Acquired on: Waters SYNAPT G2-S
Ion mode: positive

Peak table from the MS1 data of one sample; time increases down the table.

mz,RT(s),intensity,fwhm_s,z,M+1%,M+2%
241.069,115,1.9e3,12,-,-,-
181.072,119,4.8e5,17,-,-,-
132.044,119,1.1e5,17,-,-,-
247.129,119,3.9e4,12,-,-,-
275.110,119,3.0e4,25,-,-,-
201.123,119,2.2e4,17,-,-,-
173.081,119,9.5e3,29,-,-,-
381.078,119,8.2e3,24,-,-,-
255.134,119,8.0e3,12,-,-,-
199.021,119,7.6e3,37,-,-,-
150.055,119,7.0e3,28,-,-,-
178.050,119,5.9e3,15,-,-,-
130.050,119,5.6e3,25,-,-,-
229.118,119,4.8e3,17,-,-,-
277.116,119,4.6e3,25,-,-,-
267.132,119,3.8e3,17,-,-,-
116.071,119,3.8e3,45,-,-,-
269.111,119,3.8e3,17,-,-,-
238.107,119,2.9e3,12,-,-,-
156.077,119,2.8e3,20,-,-,-
254.101,119,2.6e3,20,-,-,-
362.155,119,2.4e3,20,-,-,-
284.111,119,2.4e3,20,-,-,-
186.020,119,2.4e3,20,-,-,-
188.071,122,5.5e5,24,-,-,-
146.060,122,2.5e5,16,1,8,-
144.081,122,8.1e4,24,-,-,-
121.029,122,8.0e4,17,-,-,-
151.039,122,7.3e4,12,-,-,-
118.065,122,7.2e4,16,-,-,-
205.097,122,4.3e4,24,-,-,-
170.060,122,3.0e4,37,-,-,-
143.073,122,1.8e4,25,-,-,-
134.060,122,1.5e4,16,-,-,-
132.102,122,1.5e4,12,-,-,-
399.125,122,1.4e4,32,1,24,-
132.081,122,1.3e4,37,-,-,-
245.099,122,1.2e4,12,-,-,-
344.206,122,1.2e4,16,-,-,-
139.039,122,9.3e3,16,-,-,-
302.195,122,9.0e3,20,-,-,-
115.054,122,8.7e3,32,-,-,-
196.060,122,7.9e3,16,-,-,-
123.044,122,7.8e3,16,-,-,-
120.045,122,7.6e3,16,-,-,-
375.136,122,6.3e3,25,-,-,-
160.076,122,5.6e3,20,-,-,-
255.084,122,5.4e3,25,-,-,-
111.044,122,5.2e3,25,-,-,-
167.069,122,3.9e3,12,-,-,-
211.108,122,3.3e3,16,-,-,-
339.069,122,3.0e3,33,-,-,-
117.070,122,2.9e3,17,-,-,-
269.149,122,2.5e3,29,-,-,-
197.079,122,2.1e3,32,-,-,-
257.100,122,1.9e3,24,-,-,-
125.060,122,1.8e3,25,-,-,-
317.120,127,6.8e4,17,-,-,-
395.094,127,2.7e4,17,-,-,-
338.087,127,1.9e4,20,-,-,-
346.222,127,1.9e4,25,-,-,-
162.055,127,1.2e4,17,-,-,-
165.055,127,1.1e4,17,-,-,-
197.129,127,1.0e4,17,-,-,-
166.086,127,8.9e3,17,-,-,-
211.058,127,7.6e3,20,-,-,-
137.060,127,7.6e3,29,-,-,-
114.091,127,7.4e3,32,-,-,-
127.039,127,6.8e3,20,-,-,-
235.108,127,6.8e3,12,-,-,-
210.112,127,5.6e3,12,-,-,-
427.156,127,4.4e3,29,-,-,-
319.135,127,4.3e3,24,-,-,-
425.141,127,3.2e3,20,-,-,-
193.048,127,3.0e3,25,-,-,-
403.156,127,2.8e3,29,-,-,-
327.142,127,2.8e3,13,-,-,-
441.171,127,2.7e3,36,-,-,-
208.097,127,2.4e3,29,-,-,-
215.089,127,2.2e3,34,-,-,-
318.191,130,4.0e4,20,-,-,-
263.138,130,5.7e3,25,-,-,-
154.086,130,2.8e3,37,-,-,-
197.092,130,2.4e3,25,-,-,-
179.070,130,1.8e3,29,-,-,-
377.143,135,5.7e4,17,-,-,-
385.146,135,3.7e4,25,-,-,-
255.103,135,1.1e4,29,-,-,-
381.115,135,1.0e4,17,1,21,-
237.074,135,1.0e4,29,-,-,-
439.157,135,8.5e3,22,1,16,-
225.074,135,7.7e3,24,-,-,-
149.060,135,4.2e3,17,-,-,-
209.115,135,4.2e3,22,-,-,-
393.078,135,4.2e3,17,-,-,-
152.071,135,4.0e3,17,-,-,-
313.124,135,3.2e3,22,-,-,-
205.086,135,3.0e3,36,-,-,-
325.126,135,2.7e3,29,-,-,-
343.138,135,2.7e3,17,-,-,-
